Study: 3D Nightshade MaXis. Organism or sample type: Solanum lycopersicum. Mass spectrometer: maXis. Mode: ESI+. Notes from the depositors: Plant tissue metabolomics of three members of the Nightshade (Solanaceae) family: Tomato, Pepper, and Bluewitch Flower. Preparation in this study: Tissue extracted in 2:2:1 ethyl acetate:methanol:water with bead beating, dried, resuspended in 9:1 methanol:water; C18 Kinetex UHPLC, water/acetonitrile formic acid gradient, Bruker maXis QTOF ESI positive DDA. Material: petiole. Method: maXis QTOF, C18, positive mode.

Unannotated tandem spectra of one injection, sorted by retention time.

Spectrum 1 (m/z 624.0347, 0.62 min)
        Mass         Int.
=========================
    622.0291          999
    540.0045          171
    477.9892           72
    393.9699           55
    558.0137           51
    475.9922           41
    455.9852           38
    413.9762           31
    331.9521           28
    415.9688           28
    624.0325           26
    457.9816           22

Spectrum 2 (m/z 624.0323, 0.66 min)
        Mass         Int.
=========================
    622.0285          999
    540.0045          127
    477.9876           58
    393.9689           42
    558.0158           42
    624.0322           28
    475.9909           28
    455.9846           28
    415.9739           22
    331.9530           21

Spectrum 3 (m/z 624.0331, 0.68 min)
        Mass         Int.
=========================
    622.0289          999
    540.0054          160
    477.9890           66
    558.0152           53
    393.9685           50
    475.9937           49
    455.9880           39
    331.9536           33
    413.9781           31
    624.0318           25
    415.9711           24

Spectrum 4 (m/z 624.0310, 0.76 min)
        Mass         Int.
=========================
    622.0283          999
    540.0057          147
    477.9872           58
    558.0128           48
    393.9694           36
    624.0348           34
    475.9928           33
    455.9854           31
    415.9701           21

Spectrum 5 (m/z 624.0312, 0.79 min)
        Mass         Int.
=========================
    622.0283          999
    540.0045          156
    477.9883           74
    558.0150           58
    455.9867           38
    413.9751           37
    393.9679           35
    624.0317           34
    475.9913           32
    415.9724           30
    331.9508           29
    541.0087           26

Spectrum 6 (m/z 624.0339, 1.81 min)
        Mass         Int.
=========================
    622.0280          999
    540.0043          164
    477.9875           68
    558.0148           64
    393.9674           50
    475.9924           39
    331.9521           30
    413.9726           30
    455.9850           29
    415.9712           26
    624.0329           26
    541.0082           21
    457.9798           20

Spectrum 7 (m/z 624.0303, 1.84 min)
        Mass         Int.
=========================
    622.0289          999
    540.0056          142
    477.9880           57
    475.9921           47
    558.0157           45
    393.9685           42
    455.9841           36
    415.9712           28
    413.9759           25

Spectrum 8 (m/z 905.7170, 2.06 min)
        Mass         Int.
=========================
    163.0386          999
    374.0698          177
    411.0557          162
    429.0675          138
    303.0503          110
    585.1094          109
    747.1344          108
    164.0439          106
    567.0998           88
    218.9976           83
    145.0303           75
    430.0706           67
    412.0538           65
    393.0453           63
    748.1443           60
    387.0603           58
    586.1196           51

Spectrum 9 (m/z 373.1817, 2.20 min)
        Mass         Int.
=========================
    373.1815          999
    163.0387          150
    329.1541           91
    303.0478           52
    371.1645           52
    145.0282           40
    177.0535           38

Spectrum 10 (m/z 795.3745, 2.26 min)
        Mass         Int.
=========================
    409.1816          999
    410.1848          292
    409.1074          265
    163.0395          100
    410.1131           91
    411.1882           90
    411.1626           90
    247.0595           64
    425.1448           36
    441.1313           36

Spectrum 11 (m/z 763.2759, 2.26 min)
        Mass         Int.
=========================
    409.1817          999
    409.1060          197
    410.1842          190
    377.0810          168
    411.1587          117
    163.0393          111
    411.1932           99
    410.1095           49
    247.0533           48
    229.1187           42
    215.0548           38
    203.0496           38
    373.1803           36

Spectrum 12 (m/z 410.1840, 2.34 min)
        Mass         Int.
=========================
    410.1850          999
    136.0770          354
    248.1245          209
    203.0520          200
    206.0756          195
    251.1078          186

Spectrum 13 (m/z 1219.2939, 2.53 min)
        Mass         Int.
=========================
    603.0751          999
    604.0791          285
    605.0754          113
    303.0468           82
    575.0754           42

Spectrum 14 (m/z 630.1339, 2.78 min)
        Mass         Int.
=========================
    303.0483          999
    331.0986          799
    377.0143          417
    201.0049          268
    334.0588          242
    304.0468          219
    503.0454          204
    359.0080          184
    340.9942          176
    419.0293          175
    185.0110          173
    395.0303          161
    325.0309          154
    485.0371          143
    143.0002          140
    324.0201          138
    158.9956          129
    215.0186          129
    505.0602          117
    401.0164          106
    219.0175          100
    347.0636           97
    129.0560           97
    365.0732           97
    420.0349           97
    360.0079           96
    332.0998           80

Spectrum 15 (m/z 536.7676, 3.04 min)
        Mass         Int.
=========================
    527.7620          999
    457.2037          622
    536.7661          490
    528.2626          471
    457.7043          331
    534.7562          296
    414.3362          247
    432.3462          195
    528.7637          167
    535.2548          164
    529.2646          142
    458.2098          130
    145.0510          118
    355.1698           97
    255.2076           94
    163.0613           91
    161.1324           87
    289.0678           87
    127.0377           84
    526.7501           81
    133.1011           71
    175.0748           69
    415.3325           68
    115.0416           66
    344.2755           65
     97.0303           61
    112.0759           61
    273.1833           55
    193.0489           54
    456.1968           51
    430.3279           50
     95.0918           50
    149.1303           49
    456.6934           49
    137.0612           48
    273.2195           48

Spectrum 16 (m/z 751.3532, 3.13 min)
        Mass         Int.
=========================
    719.3267          999
    720.3304          502
    751.3505          313
    721.3364          160
    222.1107          153
    252.1254           90
    701.3154           88
    526.2501           70
    559.3077           54
    410.1218           52
    527.2623           52
    702.3188           52
    112.1144           50
    293.1870           48
    659.3031           41
    250.1052           41
    566.2077           41
    155.1177           40
    557.2969           39
    428.1478           38
    471.2049           37
    385.1420           36
    368.1029           35
    321.1774           35
    648.2555           35

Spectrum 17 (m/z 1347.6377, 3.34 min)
        Mass         Int.
=========================
    415.3189          999
    416.3214          275
    417.3326          201
    273.2198          151
    577.3698          119
    163.0593          104
    418.3358           99
    295.1009           97
    413.3025           93
    401.3369           81
    399.3236           79
    145.0489           70
    271.2021           46
    578.3734           46
    381.3144           43
    414.3073           37
    579.3857           35
    259.0827           33
    115.0391           32
    383.3273           31
    419.3492           31
    133.0513           30
    420.3536           28
    255.2110           26
    125.0963           26
    229.0637           26
    265.0904           25
    241.0696           25
    402.3406           24
    382.3174           24
    397.3082           23
    580.3887           23
    277.0909           23
     97.0305           22
    740.4230           22
    325.1139           21

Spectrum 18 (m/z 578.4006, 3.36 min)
        Mass         Int.
=========================
    576.3873          999
    578.4009          869
    253.1955          154
    255.2088          146
    558.3785          116
    215.1773          107
    161.1326           97
    271.2056           75
    560.3908           72
    147.1190           70
    435.2729           67
    535.2520           65
    256.2134           63
    181.1189           59
    416.3505           53
    559.3752           50
    536.2576           45
    157.1017           43
    126.1274           38
    125.0979           36
    561.3953           36
     97.0306           35
    145.1015           33
    417.3519           32
    272.2079           31
    254.1965           30
    124.1102           30
    127.0384           29
    379.2956           29
    414.3297           29
    135.1168           28
    257.2117           27
    125.0601           27
    119.0394           27
    127.1118           24
    163.1120           24

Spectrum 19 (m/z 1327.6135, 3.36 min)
        Mass         Int.
=========================
    415.3194          999
    417.3334          349
    416.3225          337
    145.0499          207
    181.1208          171
    397.3075          166
    163.0612          158
    577.3708          111
    418.3378           91
    399.3242           90
    325.1118           74
    295.0995           72
    241.0703           68
    578.3751           67
    579.3851           64
    215.1785           60
    413.3057           58
    259.0786           57
    169.1210           50
    127.0403           45
    273.2216           44
     97.0312           41
    125.0959           41
    133.0500           39
    115.0404           36
    580.3992           36
    277.0926           33
    213.1630           32
    151.1113           31
    271.2078           30
    381.3141           29
    255.2142           29
    233.1895           27
    398.3175           26
    382.3191           25
    146.0544           25

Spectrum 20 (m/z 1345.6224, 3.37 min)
        Mass         Int.
=========================
    415.3196          999
    416.3227          303
    577.3708          199
    273.2187          189
    163.0600          155
    417.3317          137
    295.0998          109
    401.3405           79
    325.1087           71
    383.3297           60
    418.3329           60
    133.0494           55
    578.3704           50
    413.2992           49
    419.3512           44
    259.0792           38
    241.0719           37
    579.3777           36
    145.0501           33
    399.3245           31
    257.2258           30
    233.1883           26
    709.4232           26
    711.4197           25
    215.1803           25
     99.0824           24
    259.2065           24

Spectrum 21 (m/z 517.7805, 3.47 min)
        Mass         Int.
=========================
    416.3531          999
    417.3556          235
    145.0503          162
    163.0606          117
    255.2107           95
    115.0406           60
    127.0402           57
    133.0510           49
    418.3585           42
     97.0304           37
    295.1016           37
    161.1323           27
    256.2143           25
    273.2217           23
    241.0700           21

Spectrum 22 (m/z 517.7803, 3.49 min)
        Mass         Int.
=========================
    416.3532          999
    417.3556          240
    145.0504          164
    163.0608          141
    255.2104           86
    127.0397           73
    115.0405           67
     97.0304           43
    133.0507           42
    273.2210           38
    295.1014           36
    418.3593           31
    161.1327           29
    241.0701           28
    259.0803           27

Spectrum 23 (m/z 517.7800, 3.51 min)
        Mass         Int.
=========================
    416.3521          999
    417.3551          307
    145.0499          194
    163.0603          132
    255.2103          110
    127.0400           70
    115.0406           66
     97.0300           43
    133.0503           42
    418.3577           40
    273.2210           38
    161.1324           38
    295.1019           27
    435.2711           25
    241.0696           24
    259.0807           22

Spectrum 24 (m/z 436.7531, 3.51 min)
        Mass         Int.
=========================
    416.3524          999
    417.3547          330
    145.0500           84
    273.2199           72
    163.0598           63
    418.3550           56
    255.2098           52
    161.1319           51
    398.3415           36
    127.0393           36
     97.0306           33
    414.3350           31
    133.0505           24
    115.0397           22

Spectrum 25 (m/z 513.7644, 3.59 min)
        Mass         Int.
=========================
    513.7634          999
    416.3499          896
    505.2533          162
    163.0602          147
    145.0499          131
    259.0790          103
    255.2074           96
    442.2002           95
    504.7614           95
    414.3334           90
    127.0399           86
    417.3575           74
    442.6977           72
    295.1006           67
    115.0409           59
    109.1013           58
    114.0918           56
    191.1410           55
    505.7664           54
     97.0337           53

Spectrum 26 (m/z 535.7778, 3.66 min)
        Mass         Int.
=========================
    535.7764          999
    526.7740          189
    534.2637          131
    527.2711           92
    163.0590           91
    527.7758           63
    469.7568           47
    430.3693           46
    140.1432           44
    533.7640           44
     95.0526           43

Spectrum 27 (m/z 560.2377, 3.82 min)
        Mass         Int.
=========================
    519.2541          999
    315.1892          327
    477.2451          219
    275.1991          157
    520.2600          137
    501.2439          130
    257.1875          119
    471.2301          100
    558.2746           97

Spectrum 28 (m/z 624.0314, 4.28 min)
        Mass         Int.
=========================
    622.0287          999
    540.0035          141
    477.9893           67
    558.0163           64
    413.9760           35
    393.9687           31
    475.9905           30
    455.9850           29
    624.0349           28
    415.9709           25
    541.0078           23
    325.1064           22
    331.9520           21

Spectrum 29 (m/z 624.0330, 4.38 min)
        Mass         Int.
=========================
    622.0287          999
    540.0042          143
    393.9694           50
    477.9892           45
    455.9858           33
    558.0178           31
    331.9542           28
    413.9743           26
    475.9940           25

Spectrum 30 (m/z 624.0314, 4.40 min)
        Mass         Int.
=========================
    622.0286          999
    540.0046          160
    477.9878           57
    558.0148           54
    455.9845           42
    393.9707           41
    475.9902           36
    413.9748           27
    331.9533           27
    415.9733           22
    457.9805           22
    351.9583           21

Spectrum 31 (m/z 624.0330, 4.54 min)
        Mass         Int.
=========================
    622.0294          999
    540.0037          121
    477.9884           55
    558.0163           52
    455.9854           37
    413.9761           36
    393.9674           35
    475.9914           33
    331.9510           29
    624.0314           25
    415.9724           24
    351.9613           21

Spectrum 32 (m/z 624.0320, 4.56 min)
        Mass         Int.
=========================
    622.0291          999
    540.0052          135
    477.9896           66
    475.9922           50
    393.9687           46
    558.0160           38
    455.9854           31
    413.9753           28
    331.9529           27
    624.0330           27
    415.9744           24
    351.9594           22

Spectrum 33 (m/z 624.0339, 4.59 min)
        Mass         Int.
=========================
    622.0293          999
    540.0049          152
    558.0160           67
    477.9890           65
    393.9705           55
    455.9842           47
    475.9894           43
    415.9685           36
    331.9518           30
    541.0052           27
    624.0338           27
    413.9737           27
    351.9597           22
    289.9418           21

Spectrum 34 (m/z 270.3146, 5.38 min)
        Mass         Int.
=========================
    270.3142          999
    158.1894          153

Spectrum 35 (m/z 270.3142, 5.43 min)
        Mass         Int.
=========================
    270.3143          999
    158.1898          325

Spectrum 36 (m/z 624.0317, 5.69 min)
        Mass         Int.
=========================
    622.0290          999
    540.0056          168
    477.9878           86
    475.9927           45
    558.0147           45
    393.9680           34
    415.9737           33
    289.9415           27
    455.9864           26
    624.0338           23
    413.9762           22

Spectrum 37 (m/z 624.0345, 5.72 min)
        Mass         Int.
=========================
    622.0292          999
    540.0058          159
    558.0166           71
    477.9902           57
    393.9699           51
    413.9758           38
    331.9513           38
    475.9930           38
    455.9847           38
    624.0323           37
    415.9685           27
    351.9598           24

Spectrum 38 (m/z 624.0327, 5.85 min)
        Mass         Int.
=========================
    622.0291          999
    540.0046          157
    477.9879           65
    558.0133           60
    475.9904           59
    624.0286           41
    455.9893           40
    393.9696           35
    415.9706           24
    413.9762           23

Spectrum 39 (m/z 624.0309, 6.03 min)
        Mass         Int.
=========================
    622.0296          999
    540.0063          146
    477.9897           59
    558.0170           50
    393.9696           41
    624.0366           34
    413.9751           31
    455.9877           27
    290.9257           25
    541.0034           22
    351.9583           22
    475.9931           22

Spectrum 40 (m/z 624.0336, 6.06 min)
        Mass         Int.
=========================
    622.0284          999
    540.0040          166
    477.9889           68
    558.0148           65
    393.9677           57
    455.9861           47
    475.9939           34
    289.9407           33
    413.9770           31
    541.0101           31
    624.0375           30
    415.9673           29
    331.9523           24
